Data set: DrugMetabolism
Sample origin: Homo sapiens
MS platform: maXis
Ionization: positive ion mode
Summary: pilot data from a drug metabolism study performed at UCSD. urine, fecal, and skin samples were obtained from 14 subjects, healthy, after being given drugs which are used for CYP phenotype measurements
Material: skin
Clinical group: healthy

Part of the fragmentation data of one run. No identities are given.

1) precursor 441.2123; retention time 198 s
191.1111,6
199.1331,8
229.1590,8
233.0737,11
239.1258,9
241.0752,6
246.1366,10
258.1128,7
267.1191,7
301.1043,6
439.1962,7
439.2217,7
439.2681,7
441.2088,100

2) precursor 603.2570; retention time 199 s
261.1080,18
365.1360,100
366.1442,18
367.1357,5

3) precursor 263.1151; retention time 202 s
261.1093,100
263.1175,25

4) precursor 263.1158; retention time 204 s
261.1094,100
263.1164,25

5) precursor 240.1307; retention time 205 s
105.0291,22
117.0875,10
163.0731,100
164.0769,8

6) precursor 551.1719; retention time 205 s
179.0005,10
215.0251,15
295.0873,31
313.0452,5
313.0972,42
314.1001,7
331.0616,100
332.0638,15
333.0593,30
515.1938,43
516.2001,16
548.2874,6
549.3029,13
551.1668,15

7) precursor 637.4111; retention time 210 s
80.0489,6
89.0554,9
133.0855,13
143.0667,6
146.0905,9
157.0827,6
168.1068,13
177.1130,15
265.1674,6
285.0752,6
337.1109,7
365.1420,6
635.3719,17
637.4117,100

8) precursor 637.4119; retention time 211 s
89.0556,8
97.0578,6
102.0613,8
124.0771,8
133.0808,8
191.1427,5
199.0923,6
377.1560,7
500.0939,7
626.9197,6
628.7987,6
635.2834,10
635.3461,15
637.4095,100

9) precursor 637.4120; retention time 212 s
87.0406,15
89.0564,18
102.0643,18
124.0760,28
133.0834,46
146.0909,9
168.1084,13
177.1126,25
188.0990,9
221.1424,11
232.1286,12
337.1081,12
635.3710,17
637.4123,100

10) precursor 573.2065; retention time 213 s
89.0544,12
111.0696,7
124.0771,11
133.0820,20
146.0914,11
177.1135,9
259.0950,19
261.1082,45
337.1053,100
338.1104,14
338.6591,6
365.1381,13
513.2337,6
557.3124,6

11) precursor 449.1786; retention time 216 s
125.0912,4
133.0593,14
193.1198,4
205.0830,6
224.0866,4
225.1652,4
271.2068,4
273.1686,4
349.1977,5
429.2485,5
446.2352,4
447.2421,6
447.2747,10
449.1757,100

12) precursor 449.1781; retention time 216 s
131.0812,2
133.0639,3
241.1437,3
261.1084,1
333.0941,7
334.1006,2
393.1901,2
411.2292,3
429.2453,2
431.2644,2
446.2504,2
447.2361,5
447.2732,6
449.1782,100

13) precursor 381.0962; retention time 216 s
185.1222,7
199.1450,6
224.0864,5
233.0781,37
238.0014,6
282.2897,6
284.0506,5
310.1293,6
331.0837,6
342.9964,7
346.9258,6
363.2202,7
379.2165,20
381.0957,100

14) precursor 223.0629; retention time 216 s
105.0307,44
125.0950,11
130.0947,12
200.9923,15
207.0574,23
223.0614,100

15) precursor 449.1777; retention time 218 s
89.0538,4
147.0442,3
149.0206,8
149.0582,31
193.0829,11
229.0607,3
239.1707,3
333.0955,4
341.1032,3
361.1287,3
387.1297,3
431.2481,3
447.2348,20
449.1798,100

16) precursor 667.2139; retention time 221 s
337.1050,53
338.1071,12
353.1001,100
354.1060,19

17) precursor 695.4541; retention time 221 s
261.1082,3
281.1715,6
337.0934,4
349.0533,4
351.1880,4
351.2186,4
353.1011,15
354.1056,5
365.1345,15
366.1464,5
379.2492,3
674.3599,4
693.3889,7
695.4540,100

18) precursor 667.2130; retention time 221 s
169.0988,6
296.1369,5
329.1740,4
337.1049,49
338.1063,16
353.1001,100
354.1021,28
465.2387,4
505.2717,5
549.2379,4
609.2460,10
665.2722,5
665.3993,11
665.4413,7

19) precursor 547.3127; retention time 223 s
227.1230,7
232.1241,7
233.0757,18
247.1378,7
257.1280,7
337.1039,100
337.1952,7
338.1149,18
399.1667,7
513.3001,8
529.2905,8
544.3226,17
545.2802,12
545.3391,37

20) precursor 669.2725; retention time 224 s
227.1435,6
287.1670,5
337.1060,74
338.1081,15
353.0978,75
354.1070,16
549.2332,7
609.2517,28
610.2623,7
666.4287,5
669.2702,100

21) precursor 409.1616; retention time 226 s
147.0756,9
171.0992,9
183.0928,12
195.0980,9
201.0678,10
223.1470,9
227.1659,9
251.9592,10
252.0200,9
291.1602,13
333.1702,14
383.1738,11
407.2509,12
409.1641,100

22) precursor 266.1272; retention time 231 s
153.9996,98
163.0078,63
163.0710,49
163.1052,31
191.0412,71
201.0399,40
208.9940,33
210.0592,69
219.0507,100
221.0954,39
238.1041,41
239.0945,34
247.1232,39
249.1847,30

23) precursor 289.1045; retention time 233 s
88.0705,8
99.0753,8
110.1028,9
133.9708,7
138.0096,7
157.0664,10
161.0599,8
215.0900,6
217.0536,7
229.1802,7
280.1330,8
287.1328,7
287.2344,7
289.1088,100

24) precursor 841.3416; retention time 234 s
189.1120,5
279.1300,5
279.1696,9
391.0860,5
480.8920,6
558.2570,7
605.2971,5
621.3323,5
623.5951,6
721.3285,6
781.3176,21
837.3832,5
839.4368,7
841.3457,100

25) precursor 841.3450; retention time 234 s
165.0954,1
279.1791,1
337.0963,1
601.2852,2
676.6480,1
721.3048,7
722.2957,2
781.3256,11
782.2836,2
782.3326,8
838.4587,2
839.3263,1
839.3622,1
841.3459,100

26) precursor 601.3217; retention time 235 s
117.0898,12
175.1314,25
227.1283,12
261.1092,12
291.2188,12
365.1366,40
397.2279,13
407.0672,13
410.2286,20
413.2160,18
583.3098,15
584.3102,13
598.3253,100
599.3358,34

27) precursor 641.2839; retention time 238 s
121.0930,9
125.1323,6
227.1269,27
228.0514,8
309.1906,7
337.0991,18
394.2017,7
433.1481,8
453.1770,24
454.1838,7
596.6802,7
638.3997,9
639.3244,16
641.2859,100

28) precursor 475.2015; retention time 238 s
117.0895,13
149.0199,12
149.0556,21
163.0739,26
167.0698,9
191.0850,9
245.0742,11
275.1235,16
317.1400,8
355.1645,11
360.0036,9
415.1946,17
473.2463,13
475.2043,100

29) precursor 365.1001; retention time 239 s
83.0403,3
123.0354,3
125.0951,3
181.0816,3
223.0770,3
231.1108,3
231.1401,3
237.1097,3
243.1005,4
251.0361,4
277.1861,3
293.1172,3
363.2188,3
365.0993,100

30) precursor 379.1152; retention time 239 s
127.1021,5
161.0871,5
177.1108,5
195.1374,4
234.1647,5
256.0840,4
265.1629,4
320.1832,5
331.1137,5
334.1510,5
343.2010,5
359.0710,4
377.2256,5
379.1185,100

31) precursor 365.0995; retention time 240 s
99.9824,14
117.0678,8
123.0456,9
127.0767,10
134.9820,13
156.0413,10
167.1315,8
180.9867,39
199.0034,18
311.1277,11
312.6651,10
363.1805,12
363.2046,11
365.0976,100

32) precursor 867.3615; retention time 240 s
179.0596,3
250.1596,3
268.2630,3
305.2094,3
365.2083,4
371.3254,5
453.1697,6
507.2539,3
747.3455,4
807.3577,9
808.3389,3
809.3386,3
863.4354,4
867.3614,100

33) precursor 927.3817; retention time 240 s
365.2113,3
371.3250,3
437.1960,3
507.2364,2
567.2620,2
687.2969,3
747.2811,1
747.3336,2
807.3385,4
808.3479,2
867.3658,11
868.3644,7
869.3763,2
927.3824,100

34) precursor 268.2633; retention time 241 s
87.0358,1
125.0908,2
147.0673,1
149.0627,3
167.1065,2
170.9961,2
177.0047,2
187.1500,2
211.2017,3
213.0432,2
223.1650,2
237.0648,3
245.1170,3
268.2637,100

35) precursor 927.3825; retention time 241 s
245.1355,2
247.1446,2
507.2390,2
567.2620,2
628.2640,2
687.2964,2
747.3248,2
807.3480,7
808.3472,2
809.3527,2
867.3600,11
868.3610,8
869.3625,2
927.3835,100

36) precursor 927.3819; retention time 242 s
345.2286,1
365.2045,2
372.3170,1
444.2510,1
452.2619,1
565.4009,1
579.2744,1
807.3429,5
808.3497,2
838.4131,1
867.3650,14
868.3679,9
870.3981,1
927.3840,100

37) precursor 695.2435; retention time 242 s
335.2161,9
337.1006,11
381.1313,100
382.1352,22
383.1327,5
693.3489,9

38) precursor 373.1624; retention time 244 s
111.0774,5
131.0016,6
154.0569,5
167.0103,5
197.0808,5
216.1284,6
268.2652,62
277.2148,9
295.2157,7
349.2064,5
362.1749,5
369.0113,6
371.3280,5
373.1653,100

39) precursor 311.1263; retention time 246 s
129.0656,7
142.9375,36
156.1083,8
160.9453,16
181.0820,8
195.1254,7
198.0739,7
241.2064,7
277.2169,11
291.1965,8
293.2109,19
294.2071,9
295.2212,8
311.1266,100

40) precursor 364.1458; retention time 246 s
99.0764,25
136.9204,43
139.1100,25
149.0567,23
175.1116,20
190.9573,38
205.0637,22
211.9315,27
225.0642,20
323.1253,37
325.2720,28
341.1272,70
342.1286,28
359.1410,100

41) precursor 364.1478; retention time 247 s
133.9730,39
136.9143,53
139.1425,42
163.0783,47
202.1608,42
277.1378,38
313.8620,39
326.0581,42
335.1214,38
341.1233,100
342.1830,45
343.1225,44
359.1476,77
364.1505,47

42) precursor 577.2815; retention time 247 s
133.1021,4
149.1282,5
261.1108,11
265.1425,5
303.1579,5
311.1251,100
312.1284,15
335.1788,5
337.0950,18
338.1061,6
526.3075,5
557.3023,5
574.9955,5
575.3221,20

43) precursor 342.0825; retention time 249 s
105.0292,81
106.0333,8
149.0575,100
150.0611,9
163.0739,8
212.9834,9
238.9984,13
265.0150,12
281.0338,13
283.0258,89
284.0289,13
285.0256,10
340.1129,9
342.0823,15

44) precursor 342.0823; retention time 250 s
105.0297,95
106.0332,9
149.0572,100
150.0615,7
163.0730,5
230.9935,5
238.9967,11
265.0143,13
281.0313,11
283.0253,88
284.0290,13
285.0300,7
340.1190,5
342.0848,16

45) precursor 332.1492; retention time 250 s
105.0291,8
149.0570,100
150.0594,10

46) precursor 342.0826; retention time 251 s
105.0290,84
106.0313,6
149.0570,91
163.0749,10
182.9708,6
212.9829,8
238.9996,22
265.0162,15
281.0279,7
283.0249,100
284.0270,12
285.0229,8
340.1147,6
342.0822,15

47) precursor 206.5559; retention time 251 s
81.0272,5
105.0304,100
106.0349,8
124.0810,8
125.9784,5
187.0813,7
191.1111,5
195.0469,45
197.0130,19
200.9792,6
204.0513,39

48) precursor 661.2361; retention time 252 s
149.0602,4
199.1387,4
293.2073,3
337.1029,23
348.2155,4
349.1842,5
351.1224,4
353.1441,7
371.1137,3
410.2192,3
450.1747,3
505.3217,4
659.3701,4
661.2369,100

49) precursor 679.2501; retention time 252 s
149.0558,8
337.1052,54
338.1061,15
365.1382,100
366.1392,18
677.2085,11
677.2626,4
677.4370,4

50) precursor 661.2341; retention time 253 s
177.1100,9
308.2918,7
337.1095,28
338.1010,10
345.3262,7
351.1828,7
353.1191,6
365.1375,8
371.0788,7
419.2419,9
657.7808,10
658.3092,7
659.3303,9
661.2349,100

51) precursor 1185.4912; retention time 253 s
705.3310,2
870.3985,2
885.3746,2
886.4044,2
945.4169,2
1005.4399,2
1007.4776,2
1065.4446,4
1066.4565,2
1125.4774,9
1126.4749,4
1127.4552,3
1181.4391,2
1185.4897,100

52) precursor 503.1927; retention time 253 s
105.0294,5
149.0568,100
150.0592,13
193.0832,17
293.1024,6
337.1289,18
501.3341,5

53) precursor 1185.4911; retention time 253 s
599.3514,1
825.3636,2
885.3776,2
945.4139,2
1005.4102,1
1005.4612,1
1006.4213,2
1065.4642,5
1066.3842,2
1066.4341,1
1125.4755,6
1126.4625,5
1127.4670,1
1185.4913,100

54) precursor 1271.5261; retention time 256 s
829.4113,1
973.4417,1
1031.4642,1
1091.4697,3
1092.4376,1
1092.4906,1
1151.4764,2
1152.4746,3
1211.4175,1
1211.5116,7
1212.5323,3
1213.5170,2
1268.5795,1
1271.5271,100

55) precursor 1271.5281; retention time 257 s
275.1528,1
1031.4265,2
1032.4520,2
1091.4731,3
1092.4540,2
1092.5112,2
1151.4829,4
1152.5029,3
1153.4934,1
1211.5092,9
1212.5214,5
1238.5448,1
1268.5835,1
1271.5267,100

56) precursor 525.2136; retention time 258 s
133.0787,5
155.1021,5
199.0909,3
243.1784,4
261.1090,4
305.0904,7
365.1368,4
403.1816,4
409.1323,9
471.3463,5
494.5350,5
523.1592,4
523.3149,11
525.2108,100

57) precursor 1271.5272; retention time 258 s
363.1941,2
649.3754,2
652.8577,2
809.7027,2
971.4279,2
1091.4407,4
1096.0817,2
1151.4973,5
1152.5211,3
1211.5148,8
1212.5110,4
1213.5321,2
1264.0256,3
1271.5256,100

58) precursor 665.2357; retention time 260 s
337.1038,61
338.1125,12
339.1034,4
351.1208,100
352.1242,37
663.3865,4

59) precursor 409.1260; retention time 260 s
139.0738,6
149.0591,9
191.1048,11
207.1236,5
285.0570,5
290.1614,5
296.1007,5
326.1638,7
327.2505,6
367.1673,5
369.1656,6
407.1412,10
407.2150,10
409.1273,100

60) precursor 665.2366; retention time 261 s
337.1039,85
338.1089,13
351.1199,100
352.1266,21
663.4113,7

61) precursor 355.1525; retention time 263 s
125.0918,7
128.1100,9
142.9422,7
143.1047,9
148.0772,9
149.0952,8
153.0513,9
243.1406,11
281.1705,10
299.1775,12
319.2357,10
331.3053,16
353.1883,9
355.1493,100

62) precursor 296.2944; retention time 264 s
97.0598,6
113.9562,6
175.1115,5
175.1462,7
199.1509,8
211.1066,4
235.0865,8
263.0855,5
277.1164,6
277.1749,9
277.2142,22
278.2167,7
294.2882,5
296.2945,100

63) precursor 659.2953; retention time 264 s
293.2177,4
337.1029,26
338.1124,6
345.1806,100
346.1846,28
355.1479,5
393.2319,4
657.2856,4
657.3563,4
657.3965,5
657.4318,4

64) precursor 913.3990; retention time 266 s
155.0816,8
157.0832,8
293.1871,8
313.1771,7
355.1972,7
415.2159,11
454.1760,7
475.2344,7
491.2475,9
556.3217,7
577.1486,9
694.4285,7
853.4812,7
913.3954,100

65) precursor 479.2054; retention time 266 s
81.0258,5
105.0678,4
115.0176,4
134.9960,4
141.0511,5
166.0594,5
263.1786,4
267.0288,4
432.1645,5
476.3110,6
477.2167,4
477.2679,7
477.3106,7
479.2044,100

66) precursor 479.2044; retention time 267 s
114.9949,3
254.1443,3
255.0949,3
261.1099,3
268.2022,3
292.1951,3
417.2911,3
434.0735,3
439.1622,3
458.2976,3
462.3322,3
477.1815,4
477.2838,8
479.2050,100

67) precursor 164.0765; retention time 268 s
105.0292,100
106.0333,11
164.0769,35

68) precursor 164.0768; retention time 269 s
105.0288,100
106.0337,8
164.0766,53

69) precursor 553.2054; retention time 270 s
105.0324,2
149.0576,14
150.0570,2
193.0850,8
194.0887,2
411.1677,2
549.8040,2
550.3371,4
550.6314,2
551.3200,13
551.3647,2
551.5611,3
551.6456,3
553.2038,100

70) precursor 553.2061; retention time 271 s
133.0858,1
144.0731,2
146.0936,1
149.0551,2
333.0934,5
334.0980,2
549.8047,1
550.3273,1
550.8221,1
551.3191,13
551.4024,1
551.5697,6
551.6538,4
553.2031,100

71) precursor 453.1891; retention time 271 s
109.0783,3
173.0982,4
289.1773,2
307.1150,3
331.1476,4
347.1813,6
348.1900,6
353.1865,3
393.1659,5
411.1871,4
450.2704,2
451.2584,6
451.3102,7
453.1885,100

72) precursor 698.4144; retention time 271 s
133.0837,11
166.0863,4
177.1096,5
188.1036,5
221.1408,5
232.1280,3
247.2007,4
254.1442,3
399.1782,20
400.1784,5
695.4114,3
696.4056,12
696.7573,13
698.4081,100

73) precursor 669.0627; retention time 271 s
89.0546,4
124.0778,3
127.1454,3
133.0806,5
144.0730,3
166.0878,4
177.1114,4
210.1155,5
355.7259,2
407.2057,3
666.7177,7
667.0659,14
667.4058,13
669.0598,100

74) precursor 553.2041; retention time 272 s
89.0554,2
106.0460,4
133.0830,5
333.0944,6
334.0927,2
388.3090,4
389.3150,2
431.1678,4
550.3152,2
550.6431,3
551.3207,23
551.5706,2
551.6592,13
553.2043,100

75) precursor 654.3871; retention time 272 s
87.0390,3
89.0536,5
133.0828,8
166.0899,5
177.1125,7
188.1021,4
210.1142,3
291.2356,4
335.1674,3
407.2050,3
652.0427,9
652.3922,17
652.7274,10
654.3844,100

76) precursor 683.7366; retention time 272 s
133.0824,6
166.0851,4
177.1106,4
188.1037,4
337.1042,10
338.1096,12
365.1389,24
366.1402,21
367.1464,5
680.4628,7
681.3900,12
681.7446,31
682.0833,23
683.7350,100

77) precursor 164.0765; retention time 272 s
105.0293,100
106.0322,11
164.0770,37

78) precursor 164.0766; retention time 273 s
105.0291,100
106.0331,9
164.0765,37

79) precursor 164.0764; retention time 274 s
105.0293,100
106.0330,13
164.0766,35

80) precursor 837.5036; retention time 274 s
87.0388,1
89.0545,2
133.0826,3
177.1104,3
221.1369,1
247.2015,2
265.1631,1
291.2278,2
292.2317,1
805.0045,2
834.4934,5
835.0204,13
835.5211,9
837.4997,100

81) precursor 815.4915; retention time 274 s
89.0548,4
133.0825,4
166.0887,1
177.1096,4
221.1374,2
243.1497,2
247.2038,1
291.2314,3
782.4805,1
804.5008,1
812.4796,5
813.0057,14
813.5098,13
815.4865,100

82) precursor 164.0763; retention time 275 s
105.0291,100
106.0328,13
164.0764,39

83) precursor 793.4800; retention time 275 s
89.0545,4
133.0816,5
144.0737,2
155.0974,2
177.1096,6
221.1372,3
243.1511,2
247.2054,4
291.2332,3
373.2016,2
790.4672,6
790.9904,14
791.4941,12
793.4731,100

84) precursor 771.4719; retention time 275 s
87.0385,2
89.0550,6
133.0827,8
175.0932,2
177.1092,7
199.1249,2
221.1370,5
243.1501,3
247.2043,3
291.2329,5
768.4513,4
768.9780,14
769.4847,10
771.4612,100

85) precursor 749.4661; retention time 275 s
87.0391,18
89.0541,52
124.0774,20
133.0827,100
175.0956,19
177.1113,75
221.1395,45
243.1528,24
247.2052,24
265.1657,26
291.2320,40
746.4343,41
746.9633,91
747.4682,71

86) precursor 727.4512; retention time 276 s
87.0394,23
89.0542,54
133.0829,74
155.0972,17
177.1101,78
199.1229,28
221.1376,44
243.1508,25
247.2041,21
265.1633,24
291.2319,34
724.4238,45
724.9514,100
725.4560,76

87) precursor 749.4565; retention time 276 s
89.0545,6
133.0820,9
165.0884,2
177.1105,7
199.1252,2
221.1375,4
243.1514,2
247.2057,2
265.1645,2
291.2320,4
746.4382,3
746.9662,13
747.4660,10
749.4467,100

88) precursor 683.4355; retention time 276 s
89.0542,60
133.0820,100
155.0963,32
177.1108,81
199.1244,26
221.1374,56
243.1501,29
247.2055,34
265.1638,26
291.2311,37
680.4000,38
680.9286,50
681.4301,49
681.9274,27

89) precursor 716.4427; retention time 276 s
89.0548,53
133.0825,100
144.0738,28
166.0871,37
177.1106,74
210.1143,25
232.1293,23
247.2054,25
254.1425,31
291.2316,40
311.2022,24
355.2299,22
713.4128,32
716.4449,41

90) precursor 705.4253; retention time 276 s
133.0828,7
177.1101,6
365.1366,100
366.1398,20
702.9415,15
703.4449,10
705.4216,97

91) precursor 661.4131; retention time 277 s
89.0546,54
133.0828,100
155.0960,27
177.1096,80
199.1240,36
221.1370,49
243.1504,33
247.2032,33
265.1636,35
291.2331,40
365.1351,31
658.3859,34
658.9114,78
659.4191,66
